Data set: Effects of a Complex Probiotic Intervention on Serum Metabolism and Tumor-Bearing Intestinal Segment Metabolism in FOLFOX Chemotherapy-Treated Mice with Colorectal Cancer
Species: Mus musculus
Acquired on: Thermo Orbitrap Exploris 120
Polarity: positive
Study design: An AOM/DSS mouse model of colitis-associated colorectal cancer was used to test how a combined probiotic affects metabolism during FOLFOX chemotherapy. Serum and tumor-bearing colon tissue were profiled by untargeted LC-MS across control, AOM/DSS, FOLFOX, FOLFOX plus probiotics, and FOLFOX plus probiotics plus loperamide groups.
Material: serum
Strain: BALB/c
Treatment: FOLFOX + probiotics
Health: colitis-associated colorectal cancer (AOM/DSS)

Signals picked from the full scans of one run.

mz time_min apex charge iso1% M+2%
169.095 4.95 9.5e4 - - -
175.135 4.95 6.6e4 - - -
144.102 4.96 1.8e5 - - -
157.108 4.96 1.1e5 - - -
971.375 4.96 9.0e4 - - -
876.441 4.96 8.4e4 - - -
190.157 4.96 8.3e4 - - -
876.540 4.96 7.5e4 - - -
1186.881 4.96 4.7e4 - - -
84.081 4.97 7.5e5 1 6 -
148.111 4.97 7.6e4 - - -
391.961 4.97 6.8e4 - - -
971.929 4.97 6.7e4 - - -
147.105 4.97 5.7e4 - - -
252.135 4.97 5.1e4 - - -
203.140 4.97 4.9e4 - - -
274.013 4.97 4.8e4 - - -
320.165 4.97 4.6e4 - - -
129.102 4.99 2.5e5 - - -
131.090 4.99 1.5e5 - - -
247.151 4.99 1.1e5 - - -
1038.522 4.99 7.7e4 - - -
874.738 4.99 7.6e4 - - -
147.119 4.99 6.0e4 - - -
146.165 4.99 5.1e4 - - -
973.819 4.99 4.8e4 - - -
189.169 4.99 4.8e4 - - -
188.176 5.00 8.1e4 - - -
969.704 5.00 4.8e4 - - -
357.250 5.01 5.5e5 1 17 -
179.129 5.01 7.9e4 - - -
161.129 5.02 1.9e6 1 8 2
175.132 5.02 1.3e5 - - -
874.639 5.02 7.7e4 - - -
876.638 5.02 6.3e4 - - -
208.156 5.04 1.8e5 - - -
369.250 5.06 1.6e5 1 21 -
1095.415 5.06 5.9e4 - - -
175.103 5.06 5.8e4 - - -
309.166 5.09 2.3e6 1 14 -
185.128 5.09 5.4e4 - - -
175.143 5.10 1.1e6 1 10 -
151.626 5.10 2.8e5 2 18 -
109.076 5.10 1.1e5 - - -
151.062 5.10 1.0e5 - - -
228.090 5.10 1.0e5 - - -
273.145 5.10 8.1e4 - - -
298.187 5.11 3.0e5 1 12 -
175.127 5.11 2.0e5 - - -
158.165 5.11 7.0e4 - - -
876.041 5.11 6.4e4 - - -
74.060 5.13 5.3e5 - - -
92.071 5.13 5.2e4 - - -
230.175 5.13 5.2e4 - - -
139.051 5.13 4.6e4 - - -
124.039 5.14 5.8e4 - - -
108.044 5.14 5.6e4 - - -
98.060 5.16 8.4e4 - - -
246.243 5.16 5.8e4 - - -
194.118 5.16 4.7e4 - - -
290.269 5.18 1.2e5 - - -
263.176 5.18 5.9e4 - - -
156.091 5.18 4.9e4 - - -
218.211 5.18 4.6e4 - - -
146.081 5.19 2.0e5 1 12 -
99.092 5.19 1.0e5 - - -
206.152 5.20 1.3e5 2 27 -
197.989 5.20 8.8e4 - - -
316.188 5.20 5.9e4 - - -
123.085 5.20 4.6e4 - - -
301.141 5.22 1.1e5 1 18 -
97.076 5.23 6.6e5 - - -
250.178 5.23 1.4e5 - - -
84.064 5.23 7.0e4 - - -
156.070 5.24 1.2e5 - - -
202.180 5.24 1.1e5 - - -
230.248 5.24 6.1e4 - - -
122.081 5.26 9.3e5 - - -
114.066 5.26 7.5e5 - - -
120.081 5.26 1.4e5 - - -
616.178 5.26 7.3e4 1 41 -
252.207 5.26 4.5e4 - - -
106.065 5.27 6.0e4 - - -
151.123 5.28 7.9e4 - - -
191.154 5.28 7.2e4 - - -
165.139 5.28 6.7e4 - - -
177.139 5.30 8.2e4 - - -
317.115 5.30 5.4e4 - - -
266.152 5.31 4.6e4 - - -
276.207 5.35 5.7e4 - - -
289.072 5.37 5.5e4 - - -
205.170 5.39 5.6e4 - - -
130.159 5.44 4.2e5 1 9 -
260.213 5.44 9.5e4 - - -
183.149 5.45 5.5e4 - - -
246.197 5.46 7.9e4 - - -
250.988 5.58 1.1e5 - - -
122.081 5.59 7.1e5 - - -
338.342 5.73 2.4e5 1 26 -
648.464 5.73 6.0e4 1 27 -
806.571 5.76 7.7e4 - - -
524.372 5.76 5.2e4 - - -
647.460 5.80 1.4e5 - - -
74.097 5.87 7.7e5 - - -
74.097 5.96 1.7e6 - - -
